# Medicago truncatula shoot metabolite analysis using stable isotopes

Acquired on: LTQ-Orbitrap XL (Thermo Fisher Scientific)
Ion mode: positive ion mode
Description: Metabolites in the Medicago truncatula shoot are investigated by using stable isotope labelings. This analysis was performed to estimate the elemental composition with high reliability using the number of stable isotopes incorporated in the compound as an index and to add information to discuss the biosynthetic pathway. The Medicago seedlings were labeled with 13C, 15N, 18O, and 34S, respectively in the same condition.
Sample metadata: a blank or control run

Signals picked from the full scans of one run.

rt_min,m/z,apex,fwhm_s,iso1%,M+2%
28.02,832.241,1.2e4,428,-,-
28.02,269.138,7.6e3,78,-,-
28.06,220.935,2.3e4,50,-,-
28.06,332.207,2.1e4,57,-,-
28.06,288.181,1.7e4,57,-,-
28.06,416.374,1.4e4,43,-,-
28.06,378.212,1.1e4,226,-,-
28.06,360.202,1.1e4,52,-,-
28.06,110.009,1.0e4,122,-,-
28.06,290.160,9.8e3,78,-,-
28.06,418.298,8.5e3,73,-,-
28.10,350.217,1.8e4,46,-,-
28.10,472.257,1.2e4,152,-,-
28.10,294.191,9.4e3,108,-,-
28.10,392.264,8.1e3,36,-,-
28.10,238.201,7.8e3,55,-,-
28.14,342.300,8.4e3,75,-,-
28.18,268.212,2.5e4,12,-,-
28.18,282.905,8.4e3,78,-,-
28.18,408.259,7.9e3,53,-,-
28.27,577.098,9.4e3,17,-,-
28.27,436.254,8.5e3,85,-,-
28.27,195.138,8.0e3,187,-,-
28.34,259.153,8.5e3,44,-,-
28.38,307.248,3.2e4,9,-,-
28.38,256.154,9.2e3,14,-,-
28.38,577.025,8.3e3,25,-,-
28.38,253.143,7.9e3,48,-,-
28.38,285.188,7.6e3,36,-,-
28.46,239.126,1.7e4,25,-,-
28.46,309.227,8.6e3,21,-,-
28.46,427.212,8.2e3,28,-,-
28.46,271.227,7.7e3,39,-,-
28.50,183.078,1.3e4,9,-,-
28.53,276.181,1.2e4,85,-,-
28.53,337.162,9.1e3,81,-,-
28.53,114.136,7.7e3,30,-,-
28.57,257.157,8.2e3,205,-,-
28.61,200.262,1.2e4,18,-,-
28.61,413.241,9.2e3,18,-,-
28.65,259.153,1.0e4,67,-,-
28.65,201.131,8.3e3,58,-,-
28.69,188.629,1.0e4,60,-,-
28.69,353.193,9.6e3,25,-,-
28.69,110.071,7.7e3,28,-,-
28.72,211.169,7.9e3,100,-,-
28.72,142.123,7.8e3,39,-,-
28.76,311.233,2.1e4,11,-,-
28.76,193.131,8.6e3,67,-,-
28.91,268.181,2.7e4,9,-,-
28.95,197.154,8.4e3,113,-,-
28.99,122.964,8.3e3,106,-,-
28.99,172.956,7.7e3,65,-,-
29.03,348.238,1.2e4,104,-,-
29.03,212.164,1.0e4,12,-,-
29.03,233.967,8.7e3,78,-,-
29.07,390.212,7.9e3,21,-,-
29.11,157.086,1.2e4,51,-,-
29.19,320.170,1.2e4,44,-,-
29.19,208.127,7.9e3,55,-,-
29.27,318.228,3.0e4,14,-,-
29.27,404.264,8.7e3,85,-,-
29.27,256.263,8.1e3,132,-,-
29.31,371.225,2.3e4,247,-,-
29.38,120.015,1.1e4,55,-,-
29.38,271.172,9.1e3,187,-,-
29.38,284.018,7.9e3,140,-,-
29.38,134.992,7.8e3,35,-,-
29.42,301.162,1.8e4,30,-,-
29.42,188.618,1.0e4,211,-,-
29.42,296.207,1.0e4,30,-,-
29.42,188.615,9.6e3,189,-,-
29.42,188.632,9.2e3,118,-,-
29.42,341.196,8.6e3,92,-,-
29.42,188.639,7.8e3,60,-,-
29.46,359.207,8.0e3,74,-,-
29.50,253.141,1.1e4,34,-,-
29.50,353.157,9.1e3,81,-,-
29.50,188.635,8.6e3,63,-,-
29.50,201.112,8.4e3,51,-,-
29.50,801.055,7.7e3,129,-,-
29.53,279.180,1.2e4,37,-,-
29.53,239.164,1.0e4,74,-,-
29.53,577.147,8.7e3,60,-,-
29.53,577.303,8.5e3,23,-,-
29.53,577.209,8.5e3,16,-,-
29.53,103.095,8.2e3,42,-,-
29.57,320.207,1.8e4,60,-,-
29.57,152.016,8.0e3,90,-,-
29.65,256.146,1.0e4,175,-,-
29.65,139.112,8.8e3,277,-,-
29.65,257.157,7.8e3,55,-,-
29.65,349.198,7.8e3,23,-,-
29.69,577.191,9.0e3,30,-,-
29.69,309.227,8.3e3,92,-,-
29.69,319.224,7.6e3,44,-,-
29.72,188.626,9.0e3,106,-,-
29.72,225.148,8.6e3,39,-,-
29.76,200.265,1.4e4,67,-,-
29.76,577.263,9.3e3,48,-,-
